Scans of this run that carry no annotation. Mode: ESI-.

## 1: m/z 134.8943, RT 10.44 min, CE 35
75.0084	21
99.9253	6
134.8943	999

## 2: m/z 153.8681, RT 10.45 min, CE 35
153.8682	999

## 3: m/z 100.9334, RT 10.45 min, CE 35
58.0296	6
100.9333	999

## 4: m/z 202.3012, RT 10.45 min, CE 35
123.0447	81
164.8355	999
166.8326	316

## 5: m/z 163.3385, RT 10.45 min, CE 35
61.0523	122
117.9540	111
118.9922	320
119.9072	999
120.0447	205
125.8727	192
127.8697	122
130.8956	104

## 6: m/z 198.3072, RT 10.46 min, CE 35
160.8415	433
162.8385	999

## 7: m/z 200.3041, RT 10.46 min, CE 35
162.8386	999
164.8356	941

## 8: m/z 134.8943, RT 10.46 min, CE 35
63.0056	8
75.0084	23
99.9253	9
134.8943	999

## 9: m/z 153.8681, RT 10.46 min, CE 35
153.8682	999

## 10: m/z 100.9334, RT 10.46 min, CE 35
99.9253	24
100.9333	999

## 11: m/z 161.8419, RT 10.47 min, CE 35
118.9921	360
119.9072	999
120.0450	174
127.8698	217

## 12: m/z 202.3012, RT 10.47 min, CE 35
123.0449	61
164.8356	999
166.8327	316

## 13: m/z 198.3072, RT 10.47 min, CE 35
160.8415	350
162.8385	999

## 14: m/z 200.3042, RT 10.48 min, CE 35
162.8385	999
164.8356	862

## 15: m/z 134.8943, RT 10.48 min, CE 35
63.0057	6
75.0085	16
99.9256	9
134.8943	999

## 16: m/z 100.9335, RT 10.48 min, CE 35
99.9253	22
100.9333	999

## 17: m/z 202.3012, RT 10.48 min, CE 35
123.0448	60
164.8356	999
166.8326	304

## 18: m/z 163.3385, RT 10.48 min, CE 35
61.9370	276
98.9020	273
101.9641	270
118.9920	999
119.9068	578
120.0450	609
125.8726	301
159.1267	355

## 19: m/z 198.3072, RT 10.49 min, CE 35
160.8416	428
162.8386	999

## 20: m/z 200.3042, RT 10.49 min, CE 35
162.8386	999
164.8356	933

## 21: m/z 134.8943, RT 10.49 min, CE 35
63.0057	6
75.0084	16
134.8943	999

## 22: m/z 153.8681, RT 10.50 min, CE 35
131.0674	6
153.8681	999

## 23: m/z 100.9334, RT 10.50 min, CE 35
83.9308	5
100.9333	999

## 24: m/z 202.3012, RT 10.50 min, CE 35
123.0447	54
164.8356	999
166.8326	298

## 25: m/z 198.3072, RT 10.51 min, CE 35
160.8415	355
162.8386	999

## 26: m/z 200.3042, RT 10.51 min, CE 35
162.8385	999
164.8356	867

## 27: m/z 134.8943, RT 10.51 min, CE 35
63.0057	9
75.0085	21
99.9255	8
134.8943	999

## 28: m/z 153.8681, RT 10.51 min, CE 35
82.0296	6
153.8682	999

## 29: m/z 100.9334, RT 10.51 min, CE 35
83.9306	7
100.9333	999

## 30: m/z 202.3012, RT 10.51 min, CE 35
123.0448	44
164.8356	999
166.8326	291

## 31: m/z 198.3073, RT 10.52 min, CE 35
160.8416	405
162.8386	999

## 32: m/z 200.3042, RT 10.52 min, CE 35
162.8386	999
164.8356	888

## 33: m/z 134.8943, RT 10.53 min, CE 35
63.0057	13
75.0086	20
99.9255	7
134.8943	999

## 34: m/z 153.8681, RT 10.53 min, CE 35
94.9247	7
153.8682	999

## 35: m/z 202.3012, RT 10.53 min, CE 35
123.0447	54
164.8356	999
166.8326	296

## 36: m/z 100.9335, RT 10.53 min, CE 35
99.9253	18
100.9333	999

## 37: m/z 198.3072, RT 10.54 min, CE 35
160.8416	366
162.8386	999

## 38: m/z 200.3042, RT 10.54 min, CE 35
162.8386	999
164.8356	900

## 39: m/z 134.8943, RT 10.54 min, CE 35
63.0057	10
75.0085	25
99.9256	8
134.8943	999

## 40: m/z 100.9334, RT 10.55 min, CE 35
99.9255	22
100.9333	999

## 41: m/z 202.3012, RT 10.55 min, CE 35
123.0447	49
164.8356	999
166.8326	290

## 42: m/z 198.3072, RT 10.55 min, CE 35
160.8415	361
162.8385	999

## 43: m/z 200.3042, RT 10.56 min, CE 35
162.8386	999
164.8356	897

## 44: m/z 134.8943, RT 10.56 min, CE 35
63.0056	11
75.0085	20
99.9254	9
134.8943	999

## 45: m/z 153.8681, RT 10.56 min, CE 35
94.9249	6
153.8681	999

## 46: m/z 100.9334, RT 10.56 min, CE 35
76.9512	6
100.9333	999

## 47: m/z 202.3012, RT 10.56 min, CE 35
123.0448	65
164.8355	999
166.8326	267

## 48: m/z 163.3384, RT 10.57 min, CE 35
61.0193	221
118.9918	632
119.9072	999
120.0450	276
125.8727	252
127.8700	378
154.0472	257

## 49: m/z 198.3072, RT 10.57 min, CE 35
160.8415	334
162.8385	999

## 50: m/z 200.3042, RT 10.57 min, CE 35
162.8385	999
164.8355	848

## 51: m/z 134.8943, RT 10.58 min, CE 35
63.0056	8
75.0086	14
99.9255	8
134.8943	999

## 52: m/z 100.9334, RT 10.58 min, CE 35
40.0022	5
100.9333	999

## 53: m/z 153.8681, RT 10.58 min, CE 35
87.0031	13
153.8681	999

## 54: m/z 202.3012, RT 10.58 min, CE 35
123.0448	62
164.8356	999
166.8326	324

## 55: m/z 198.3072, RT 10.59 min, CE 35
160.8415	356
162.8385	999

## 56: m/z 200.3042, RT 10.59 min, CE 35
162.8386	999
164.8356	894

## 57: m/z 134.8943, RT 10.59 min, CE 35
63.0056	8
75.0085	14
99.9256	6
134.8943	999

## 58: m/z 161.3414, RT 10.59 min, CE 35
44.9874	323
57.0343	836
57.8933	292
59.0136	659
69.8856	290
70.0171	273
76.0051	289
99.0448	999
101.0240	841
125.8729	526
143.0473	314

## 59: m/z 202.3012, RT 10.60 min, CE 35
123.0449	56
164.8356	999
166.8326	306

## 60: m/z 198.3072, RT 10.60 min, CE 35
160.8415	374
162.8385	999

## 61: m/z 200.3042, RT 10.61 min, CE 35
162.8386	999
164.8356	825

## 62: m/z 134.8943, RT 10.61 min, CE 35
63.0057	13
75.0085	25
99.9257	8
134.8943	999

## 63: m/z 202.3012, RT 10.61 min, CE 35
123.0447	53
164.8355	999
166.8326	310

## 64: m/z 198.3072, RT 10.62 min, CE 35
160.8416	373
162.8385	999

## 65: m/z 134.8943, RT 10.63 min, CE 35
63.0057	12
75.0085	24
99.9254	7
134.8943	999

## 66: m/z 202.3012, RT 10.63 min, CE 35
123.0447	46
164.8356	999
166.8326	291

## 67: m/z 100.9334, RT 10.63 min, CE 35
83.9307	6
100.9333	999

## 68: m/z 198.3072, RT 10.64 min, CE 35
160.8415	413
162.8385	999

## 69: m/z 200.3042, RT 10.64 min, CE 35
162.8386	999
164.8356	955

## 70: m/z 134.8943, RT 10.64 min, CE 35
63.0057	14
75.0085	24
99.9255	7
134.8943	999

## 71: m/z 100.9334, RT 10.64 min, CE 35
83.9304	5
100.9333	999

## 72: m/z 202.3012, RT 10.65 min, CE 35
123.0449	41
164.8356	999
166.8326	304

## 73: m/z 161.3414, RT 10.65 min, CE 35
57.0344	999
59.0137	434
89.0236	257
99.0448	855
101.0240	464
125.8727	887
129.0541	253

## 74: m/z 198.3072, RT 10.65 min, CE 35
160.8415	360
162.8385	999

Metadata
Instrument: Thermo Orbitrap Exploris 480
Run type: pooled QC
Run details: material: Urine; chromatography: Reversed phase; ACQUITY UPLC HSS C18 (100 x 2.1mm,1.8um); sample source: Solvent Mixture
Dataset: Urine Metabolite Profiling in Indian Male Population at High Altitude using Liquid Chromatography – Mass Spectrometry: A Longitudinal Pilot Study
